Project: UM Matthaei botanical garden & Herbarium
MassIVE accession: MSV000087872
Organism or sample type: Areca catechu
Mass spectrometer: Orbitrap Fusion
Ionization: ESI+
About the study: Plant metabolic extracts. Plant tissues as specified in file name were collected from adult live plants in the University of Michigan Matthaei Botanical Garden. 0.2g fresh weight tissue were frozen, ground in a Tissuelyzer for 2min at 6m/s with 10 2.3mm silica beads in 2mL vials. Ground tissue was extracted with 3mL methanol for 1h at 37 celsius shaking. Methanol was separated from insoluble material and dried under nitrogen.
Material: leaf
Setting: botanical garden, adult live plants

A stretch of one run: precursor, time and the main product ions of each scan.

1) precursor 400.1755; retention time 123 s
m/z:
70.0658; 96.0812; 177.0546; 203.0701; 234.1124; 343.1177; 400.1754
int:
39; 38; 5; 5; 100; 4; 54

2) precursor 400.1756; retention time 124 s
m/z:
70.0658; 96.0812; 177.0548; 203.0704; 234.1124; 343.1184; 400.1755
int:
34; 33; 5; 6; 100; 4; 57

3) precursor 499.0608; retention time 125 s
m/z:
74.0518; 140.0702; 190.9860; 208.9973; 227.0078; 234.7466; 244.9975; 263.0067; 267.0387; 268.9581; 270.9757; 284.8383; 285.0490; 288.9865; 293.0565; 303.0372; 306.9975; 321.0474; 347.0285; 365.0389; 383.0498; 451.8471
int:
4; 7; 23; 36; 6; 5; 7; 5; 13; 4; 7; 5; 12; 65; 5; 7; 86; 8; 52; 100; 25; 5

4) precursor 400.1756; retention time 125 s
m/z:
70.0658; 96.0812; 177.0546; 203.0702; 234.1124; 343.1175; 400.1754
int:
37; 31; 5; 5; 100; 4; 54

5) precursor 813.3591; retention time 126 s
m/z:
70.0660; 79.9379; 96.0813; 96.8850; 177.0543; 199.2170; 234.1126; 340.8654; 400.1752; 414.1907; 670.0053
int:
20; 4; 61; 4; 6; 5; 100; 4; 66; 48; 5

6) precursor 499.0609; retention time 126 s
m/z:
90.0496; 172.9755; 190.9865; 208.9969; 227.0095; 263.0068; 267.0386; 285.0489; 288.9865; 303.0382; 306.9969; 321.0504; 347.0294; 365.0385; 379.3441; 383.0504
int:
4; 5; 24; 44; 7; 6; 11; 18; 62; 9; 100; 15; 54; 99; 5; 18

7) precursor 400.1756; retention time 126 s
m/z:
70.0658; 96.0812; 177.0547; 203.0700; 234.1125; 343.1181; 400.1754
int:
39; 35; 5; 5; 100; 3; 56

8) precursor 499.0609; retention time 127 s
m/z:
121.0360; 190.9856; 203.1806; 208.9975; 227.0078; 261.0523; 267.0382; 285.0494; 288.9872; 303.0378; 306.9969; 321.0471; 347.0285; 365.0395; 383.0486; 412.8019
int:
5; 27; 7; 36; 6; 5; 14; 14; 60; 7; 100; 7; 57; 100; 26; 7

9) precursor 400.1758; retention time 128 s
m/z:
70.0658; 96.0812; 177.0543; 203.0697; 234.1125; 343.1173; 400.1756
int:
34; 28; 5; 5; 100; 4; 57

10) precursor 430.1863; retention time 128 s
m/z:
70.0659; 96.0812; 167.0705; 177.0545; 203.0707; 234.1125; 412.1760; 430.1863
int:
37; 30; 4; 6; 5; 100; 3; 70

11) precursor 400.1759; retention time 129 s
m/z:
70.0658; 96.0813; 177.0548; 203.0700; 234.1126; 343.1170; 400.1756
int:
39; 29; 4; 3; 100; 4; 56

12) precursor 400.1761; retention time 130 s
m/z:
70.0658; 96.0812; 177.0546; 215.0464; 234.0891; 234.1126; 400.1759
int:
39; 30; 5; 3; 5; 100; 57
